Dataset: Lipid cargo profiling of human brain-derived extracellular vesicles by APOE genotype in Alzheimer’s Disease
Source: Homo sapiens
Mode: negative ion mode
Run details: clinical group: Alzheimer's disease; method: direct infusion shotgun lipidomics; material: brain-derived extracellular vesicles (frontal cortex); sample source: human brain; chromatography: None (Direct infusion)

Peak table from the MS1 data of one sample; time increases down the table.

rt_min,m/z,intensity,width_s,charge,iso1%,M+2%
0.04,620.437,6.4e4,3,-,-,-
0.04,715.511,6.2e4,10,-,-,-
0.06,896.494,6.1e4,3,-,-,-
0.10,620.357,6.1e4,5,-,-,-
0.10,756.555,5.7e4,2,-,-,-
0.11,725.939,6.4e4,4,-,-,-
0.11,819.616,6.2e4,5,-,-,-
0.15,892.931,6.4e4,6,-,-,-
0.18,854.555,6.0e4,6,-,-,-
0.18,840.504,6.0e4,4,-,-,-
0.18,943.805,6.0e4,3,-,-,-
0.19,953.841,6.3e4,7,-,-,-
0.19,660.955,6.2e4,6,-,-,-
0.23,729.384,6.3e4,5,-,-,-
0.26,654.948,5.9e4,5,-,-,-
0.27,851.639,5.9e4,6,-,-,-
0.30,890.686,6.4e4,3,-,-,-
0.31,855.524,6.1e4,3,-,-,-
0.33,823.629,6.0e4,5,-,-,-
0.37,826.559,6.2e4,4,-,-,-
0.38,754.942,6.3e4,4,-,-,-
0.40,860.674,6.2e4,5,-,-,-
0.40,587.319,6.0e4,6,-,-,-
0.44,583.431,6.4e4,5,-,-,-
0.44,584.518,6.3e4,3,-,-,-
0.44,726.946,6.2e4,3,-,-,-
0.48,838.595,6.4e4,5,-,-,-
0.48,866.660,6.1e4,5,-,-,-
0.48,703.508,6.1e4,3,-,-,-
0.49,668.379,6.1e4,3,-,-,-
0.51,697.610,5.2e4,4,-,-,-
0.52,838.524,6.2e4,8,-,-,-
0.52,687.607,5.7e4,4,-,-,-
0.52,561.108,5.5e4,4,-,-,-
0.52,890.602,5.3e4,5,-,-,-
0.53,729.383,5.8e4,6,-,-,-
0.54,912.568,6.3e4,4,-,-,-
0.54,614.528,6.0e4,6,-,-,-
0.58,737.511,6.2e4,7,-,-,-
0.58,759.941,5.7e4,6,-,-,-
0.58,805.502,5.6e4,4,-,-,-
0.59,782.567,6.2e4,8,-,-,-
0.60,776.437,5.1e4,6,-,-,-
0.61,753.564,6.3e4,6,-,-,-
0.61,727.492,6.1e4,7,-,-,-
0.62,760.949,6.4e4,8,-,-,-
0.62,564.330,6.0e4,7,-,-,-
0.63,608.320,5.2e4,4,-,-,-
0.64,914.504,6.3e4,5,-,-,-
0.64,869.554,5.9e4,3,-,-,-
0.64,729.383,5.8e4,6,-,-,-
0.64,620.357,5.5e4,4,-,-,-
0.64,647.466,5.1e4,6,-,-,-
0.64,881.501,4.8e4,3,-,-,-
0.65,945.721,5.3e4,3,-,-,-
0.65,709.442,5.3e4,6,-,-,-
0.66,973.839,6.0e4,8,-,-,-
0.67,751.529,6.4e4,8,-,-,-
0.68,682.508,6.0e4,12,-,-,-
0.70,654.948,5.0e4,8,-,-,-
0.71,836.620,5.4e4,4,-,-,-
0.71,832.644,5.0e4,6,-,-,-
0.71,729.592,4.9e4,3,-,-,-
0.72,709.944,6.3e4,10,-,-,-
0.72,896.492,5.2e4,13,-,-,-
0.72,744.954,4.9e4,3,-,-,-
0.73,625.945,4.9e4,6,-,-,-
0.75,737.511,6.3e4,6,-,-,-
0.75,839.641,6.3e4,6,-,-,-
0.75,779.544,5.8e4,8,-,-,-
0.75,742.333,5.6e4,9,-,-,-
0.78,710.623,5.5e4,9,-,-,-
0.78,659.520,6.4e4,12,-,-,-
0.78,776.944,6.2e4,24,-,-,-
0.78,819.553,5.8e4,13,-,-,-
0.78,805.503,5.7e4,7,-,-,-
0.78,614.528,5.6e4,4,-,-,-
0.79,853.509,6.3e4,4,-,-,-
0.79,842.934,6.2e4,4,-,-,-
0.79,919.675,6.0e4,13,-,-,-
0.79,845.631,5.9e4,4,-,-,-
0.79,650.368,5.7e4,5,-,-,-
0.79,562.315,5.5e4,5,-,-,-
0.79,858.624,5.3e4,6,-,-,-
0.80,881.502,6.1e4,10,-,-,-
0.80,943.804,6.0e4,5,-,-,-
0.81,810.945,5.5e4,10,-,-,-
0.83,702.546,5.5e4,9,-,-,-
0.85,773.554,5.5e4,3,-,-,-
0.85,813.512,5.7e4,4,-,-,-
0.86,872.532,5.6e4,4,-,-,-
0.87,901.628,6.1e4,4,-,-,-
0.87,839.641,6.1e4,4,-,-,-
0.87,823.566,5.8e4,8,-,-,-
0.87,832.514,5.6e4,8,-,-,-
0.87,661.547,5.0e4,10,-,-,-
0.87,894.945,4.6e4,4,-,-,-
0.87,741.472,4.5e4,5,-,-,-
0.88,914.504,4.9e4,6,-,-,-
0.89,700.988,5.8e4,12,-,-,-
0.89,582.438,5.6e4,5,-,-,-
0.89,660.554,5.5e4,4,-,-,-
0.90,775.936,6.3e4,3,-,-,-
0.90,810.493,6.3e4,22,-,-,-
0.90,594.963,5.8e4,10,-,-,-
0.90,571.497,5.8e4,23,-,-,-
0.90,851.659,5.2e4,4,-,-,-
0.90,583.431,4.4e4,4,-,-,-
0.91,950.569,4.4e4,4,-,-,-
0.92,753.564,6.3e4,4,-,-,-
0.92,823.629,4.3e4,5,-,-,-
0.94,780.591,5.4e4,7,-,-,-
0.95,868.607,6.0e4,10,-,-,-
0.95,626.952,4.9e4,12,-,-,-
0.96,773.554,6.3e4,6,-,-,-
0.97,950.533,5.6e4,3,-,-,-
0.97,805.521,4.8e4,8,-,-,-
0.97,601.461,4.7e4,6,-,-,-
0.98,858.624,6.4e4,11,-,-,-
0.98,901.628,5.3e4,4,-,-,-
0.98,653.302,4.1e4,5,-,-,-
0.99,881.501,5.1e4,5,-,-,-
0.99,582.438,6.3e4,19,-,-,-
0.99,664.348,4.8e4,3,-,-,-
1.00,718.531,6.1e4,6,-,-,-
1.00,783.537,5.6e4,18,-,-,-
1.02,968.944,5.6e4,14,-,-,-
1.02,727.492,4.6e4,4,-,-,-
1.03,740.012,5.9e4,4,-,-,-
1.04,942.927,6.2e4,15,-,-,-
1.05,779.545,4.9e4,6,-,-,-
1.05,593.372,5.7e4,6,-,-,-
1.05,709.441,5.3e4,4,-,-,-
1.05,744.954,5.2e4,5,-,-,-
1.05,915.525,5.1e4,6,-,-,-
1.05,872.533,5.1e4,5,-,-,-
1.06,867.521,6.4e4,43,-,-,-
1.06,728.524,6.3e4,8,-,-,-
1.06,632.492,5.5e4,4,-,-,-
1.07,785.513,5.9e4,13,-,-,-
1.09,710.952,4.9e4,3,-,-,-
1.10,819.615,6.3e4,5,-,-,-
1.10,806.497,4.7e4,5,-,-,-
1.11,914.504,6.3e4,10,-,-,-
1.12,754.498,6.0e4,5,-,-,-
1.13,838.523,5.5e4,4,-,-,-
1.14,877.508,5.4e4,4,-,-,-
1.14,797.517,5.3e4,6,-,-,-
1.14,815.528,5.1e4,6,-,-,-
1.16,773.554,6.2e4,20,-,-,-
1.17,823.628,5.8e4,4,-,-,-
1.17,805.503,5.8e4,14,-,-,-
1.17,696.373,4.5e4,6,-,-,-
1.17,744.954,4.3e4,5,-,-,-
1.18,896.493,4.9e4,6,-,-,-
1.19,682.508,6.3e4,9,-,-,-
1.19,709.442,5.8e4,4,-,-,-
1.19,714.302,5.7e4,8,-,-,-
1.19,858.623,5.6e4,5,-,-,-
1.19,729.383,5.4e4,11,-,-,-
1.20,918.835,4.8e4,8,-,-,-
1.21,783.537,5.5e4,6,-,-,-
1.22,869.555,5.8e4,14,-,-,-
1.22,872.534,5.2e4,4,-,-,-
1.22,831.524,5.2e4,12,-,-,-
1.22,715.510,4.9e4,4,-,-,-
1.23,758.490,5.2e4,22,-,-,-
1.24,819.616,4.7e4,4,-,-,-
1.26,781.572,6.4e4,8,-,-,-
1.26,655.563,6.2e4,20,-,-,-
1.26,660.554,6.1e4,8,-,-,-
1.26,727.492,5.3e4,6,-,-,-
1.26,868.564,4.3e4,7,-,-,-
1.27,753.564,6.2e4,9,-,-,-
1.27,678.435,5.3e4,4,-,-,-
1.28,700.988,6.0e4,5,2,109,-
1.29,799.533,5.9e4,3,-,-,-
1.31,801.511,6.4e4,6,-,-,-
1.31,828.504,6.3e4,7,-,-,-
1.31,671.595,6.2e4,8,-,-,-
1.31,871.535,6.0e4,5,-,-,-
1.31,825.933,5.9e4,8,-,-,-
1.31,754.498,5.3e4,4,-,-,-
1.32,870.623,6.1e4,11,-,-,-
1.32,648.352,5.8e4,4,-,-,-
1.32,798.486,5.8e4,3,-,-,-
1.32,785.514,5.4e4,4,-,-,-
1.33,810.492,5.0e4,3,-,-,-
1.33,763.570,6.1e4,23,-,-,-
1.34,811.569,6.3e4,23,-,-,-
1.34,772.520,5.9e4,5,-,-,-
1.34,844.948,5.6e4,7,-,-,-
1.35,845.630,6.3e4,12,-,-,-
1.35,642.946,6.2e4,8,-,-,-
1.36,868.606,5.6e4,26,-,-,-
1.36,697.610,5.0e4,7,-,-,-
1.37,863.613,6.4e4,5,-,-,-
1.38,828.537,6.2e4,8,-,-,-
1.38,710.952,4.6e4,4,-,-,-
1.38,742.333,4.2e4,4,-,-,-
1.39,650.368,6.1e4,8,-,-,-
1.39,780.590,4.6e4,4,-,-,-
1.39,810.493,4.2e4,3,-,-,-
1.40,845.537,5.9e4,8,-,-,-
1.40,794.508,5.5e4,3,-,-,-
1.42,922.657,5.7e4,2,-,-,-
1.42,710.623,5.7e4,8,-,-,-
1.42,653.301,4.7e4,3,-,-,-
1.43,726.947,5.1e4,5,-,-,-
1.43,744.954,4.4e4,4,-,-,-
1.44,745.523,6.3e4,15,-,-,-
1.44,571.497,5.2e4,7,-,-,-
1.44,718.539,5.1e4,4,-,-,-
1.46,839.641,5.4e4,4,-,-,-
1.47,869.555,6.3e4,4,-,-,-
1.47,827.639,6.1e4,12,-,-,-
1.47,601.461,5.5e4,8,-,-,-
1.47,740.522,5.4e4,6,-,-,-
1.47,687.607,4.9e4,6,-,-,-
1.47,582.438,4.7e4,9,-,-,-
1.47,782.567,4.3e4,3,-,-,-
1.48,944.726,6.5e4,25,-,-,-
1.48,703.520,5.7e4,3,-,-,-
1.49,868.535,5.3e4,15,-,-,-
1.51,872.532,5.6e4,9,-,-,-
1.51,916.523,5.4e4,15,-,-,-
1.51,914.504,4.8e4,3,-,-,-
1.52,608.320,6.3e4,18,-,-,-
1.53,783.537,6.3e4,5,-,-,-
1.53,799.532,6.3e4,5,-,-,-
1.53,904.949,6.1e4,6,-,-,-
1.53,793.559,5.9e4,22,-,-,-
1.53,934.943,5.3e4,4,-,-,-
1.57,726.947,5.9e4,17,-,-,-
1.57,914.541,5.0e4,9,-,-,-
1.58,828.537,6.2e4,4,-,-,-
1.58,770.954,5.4e4,4,-,-,-
1.59,947.514,6.2e4,31,-,-,-
1.59,602.529,5.8e4,5,-,-,-
1.59,794.508,5.7e4,14,-,-,-
1.59,871.535,5.7e4,9,-,-,-
1.59,736.405,4.7e4,4,-,-,-
1.60,912.569,6.4e4,25,-,-,-
1.60,810.492,5.9e4,5,-,-,-
1.60,788.507,5.4e4,3,-,-,-
1.60,919.675,4.7e4,4,-,-,-
1.60,915.525,6.3e4,6,-,-,-
1.60,842.627,6.3e4,6,-,-,-
1.60,677.492,6.0e4,12,-,-,-
1.60,620.943,5.8e4,5,-,-,-
1.60,742.333,5.5e4,6,-,-,-
1.60,889.568,5.3e4,6,-,-,-
1.61,650.368,6.5e4,10,-,-,-
1.61,740.012,5.0e4,6,-,-,-
1.64,776.961,4.8e4,4,-,-,-
1.65,582.438,6.2e4,4,-,-,-
1.66,703.520,5.7e4,7,-,-,-
1.66,626.952,5.6e4,10,-,-,-
1.66,751.529,4.8e4,5,-,-,-
1.67,788.582,5.5e4,4,-,-,-
1.67,943.804,6.3e4,6,-,-,-
1.67,678.363,5.6e4,6,-,-,-
1.67,608.320,5.6e4,5,-,-,-
1.67,702.546,5.2e4,11,-,-,-
1.67,889.576,4.7e4,5,-,-,-
1.68,656.511,6.4e4,13,-,-,-
1.69,710.952,6.3e4,13,-,-,-
1.69,868.951,5.9e4,10,-,-,-
1.69,620.944,5.4e4,5,-,-,-
1.69,566.443,5.3e4,6,-,-,-
1.73,659.948,6.3e4,4,-,-,-
1.73,710.623,5.9e4,14,-,-,-
1.73,912.570,5.5e4,5,-,-,-
1.74,710.472,6.3e4,7,-,-,-
1.74,720.861,5.0e4,7,-,-,-
1.76,916.522,5.7e4,7,-,-,-
1.76,832.645,4.4e4,5,-,-,-
1.77,823.565,6.3e4,8,-,-,-
1.77,682.574,6.3e4,12,-,-,-
1.77,871.571,6.1e4,3,-,-,-
1.77,728.525,5.6e4,6,-,-,-
1.77,811.569,5.3e4,6,-,-,-
1.77,914.541,5.2e4,5,-,-,-
1.77,801.510,4.8e4,4,-,-,-
1.77,792.938,4.5e4,5,-,-,-
1.77,986.937,4.5e4,5,-,-,-
1.78,564.330,5.9e4,5,-,-,-
1.78,661.547,5.7e4,3,-,-,-
1.78,742.334,5.5e4,7,-,-,-
1.79,950.533,6.4e4,5,-,-,-
1.79,620.419,6.2e4,3,-,-,-
1.79,850.636,5.7e4,7,-,-,-
1.79,647.466,5.5e4,4,-,-,-
1.79,561.108,5.3e4,7,-,-,-
1.79,877.509,4.9e4,5,-,-,-
1.79,863.612,4.9e4,3,-,-,-
1.81,710.952,5.0e4,2,-,-,-
1.81,580.363,6.0e4,13,-,-,-
1.82,744.954,6.1e4,19,-,-,-
1.82,642.946,6.0e4,4,-,-,-
1.82,752.536,4.6e4,3,-,-,-
1.83,868.952,5.7e4,4,-,-,-
1.83,798.486,5.2e4,5,-,-,-
1.84,575.445,6.2e4,5,-,-,-
1.84,919.675,6.1e4,11,-,-,-
1.84,940.831,5.7e4,12,-,-,-
1.84,832.514,5.2e4,5,-,-,-
1.86,632.492,5.7e4,6,-,-,-
1.86,584.518,5.1e4,10,-,-,-
1.88,842.627,6.1e4,12,-,-,-
1.88,914.505,5.5e4,6,-,-,-
1.90,650.368,5.3e4,13,-,-,-
1.90,863.612,4.9e4,5,-,-,-
1.91,847.663,5.5e4,5,-,-,-
1.91,930.535,4.8e4,4,-,-,-
1.92,694.957,6.1e4,5,-,-,-
1.92,843.520,5.4e4,4,-,-,-
1.93,845.537,6.2e4,18,-,-,-
1.93,556.304,6.2e4,9,-,-,-
1.93,794.508,5.6e4,4,-,-,-
1.94,727.474,5.3e4,5,-,-,-
1.97,720.860,6.4e4,10,-,-,-
1.97,947.514,5.9e4,8,-,-,-
1.97,855.505,5.2e4,8,-,-,-
1.98,606.378,5.8e4,11,-,-,-
1.99,798.565,5.5e4,4,-,-,-
2.01,788.583,6.5e4,22,-,-,-
2.02,744.954,6.2e4,3,-,-,-
2.02,851.563,5.5e4,8,-,-,-
2.03,940.830,6.2e4,8,-,-,-
2.04,709.442,6.3e4,7,-,-,-
2.04,727.474,6.3e4,6,-,-,-
2.05,894.945,6.4e4,6,-,-,-
2.05,742.333,6.4e4,8,-,-,-
2.05,700.988,5.7e4,7,-,-,-
2.05,898.545,5.4e4,4,-,-,-
2.06,922.658,5.9e4,15,-,-,-
2.08,742.941,4.9e4,3,-,-,-
2.09,788.507,5.0e4,5,-,-,-
2.09,804.955,4.6e4,3,-,-,-
2.10,912.569,6.4e4,12,-,-,-
2.10,602.176,5.0e4,4,-,-,-
2.11,592.949,6.2e4,13,-,-,-
2.11,678.362,6.1e4,5,-,-,-
2.11,754.499,6.0e4,18,-,-,-
2.11,867.521,6.0e4,15,-,-,-
2.11,583.431,4.9e4,2,-,-,-
2.11,914.541,4.9e4,4,-,-,-
2.12,842.934,6.3e4,3,-,-,-
2.12,830.552,6.0e4,6,-,-,-
2.12,661.547,5.8e4,5,-,-,-
2.12,718.539,5.4e4,12,-,-,-
2.12,728.525,5.4e4,5,-,-,-
2.12,934.943,5.3e4,4,-,-,-
2.12,845.537,5.1e4,6,-,-,-
2.13,823.629,5.8e4,4,-,-,-
2.13,620.943,5.7e4,8,-,-,-
2.14,842.952,5.6e4,15,-,-,-
2.15,622.372,5.8e4,3,-,-,-
2.15,839.642,5.7e4,4,-,-,-
2.15,614.528,5.3e4,3,-,-,-
2.15,782.495,4.7e4,6,-,-,-
2.17,745.522,5.8e4,4,-,-,-
2.18,668.379,5.9e4,7,-,-,-
2.20,710.973,6.0e4,10,-,-,-
2.22,770.953,5.8e4,7,-,-,-
2.22,898.545,3.9e4,4,-,-,-
2.22,752.536,6.2e4,3,-,-,-
2.22,677.492,6.2e4,26,-,-,-
2.22,823.629,4.5e4,2,-,-,-
2.23,798.486,4.9e4,4,-,-,-
2.23,622.372,4.8e4,7,-,-,-
2.23,703.520,4.4e4,3,-,-,-
2.24,870.514,6.4e4,9,-,-,-
2.24,810.493,6.1e4,11,-,-,-
2.24,866.660,5.2e4,3,-,-,-
2.24,877.509,4.7e4,4,-,-,-
2.25,850.636,5.4e4,6,-,-,-
2.26,743.502,6.2e4,5,-,-,-
2.26,727.474,5.8e4,9,-,-,-
2.27,780.590,5.8e4,5,-,-,-
2.28,838.524,5.6e4,9,-,-,-
2.28,726.481,5.4e4,4,-,-,-
2.29,792.938,6.3e4,3,-,-,-
2.29,582.438,6.3e4,7,-,-,-
2.29,804.955,5.8e4,10,-,-,-
2.29,606.378,5.1e4,7,-,-,-
2.29,687.607,5.0e4,6,-,-,-
2.29,648.390,5.0e4,4,-,-,-
2.29,697.610,5.8e4,8,-,-,-
2.29,676.949,5.8e4,4,-,-,-
2.29,742.333,5.4e4,9,-,-,-
2.29,682.574,4.4e4,2,-,-,-
2.29,828.509,4.4e4,5,-,-,-
2.30,912.569,6.4e4,17,-,-,-
2.34,839.642,6.5e4,8,-,-,-
2.34,718.538,5.5e4,4,-,-,-
2.34,703.507,4.7e4,8,-,-,-
2.35,828.536,5.6e4,7,-,-,-
2.35,776.961,5.3e4,6,-,-,-
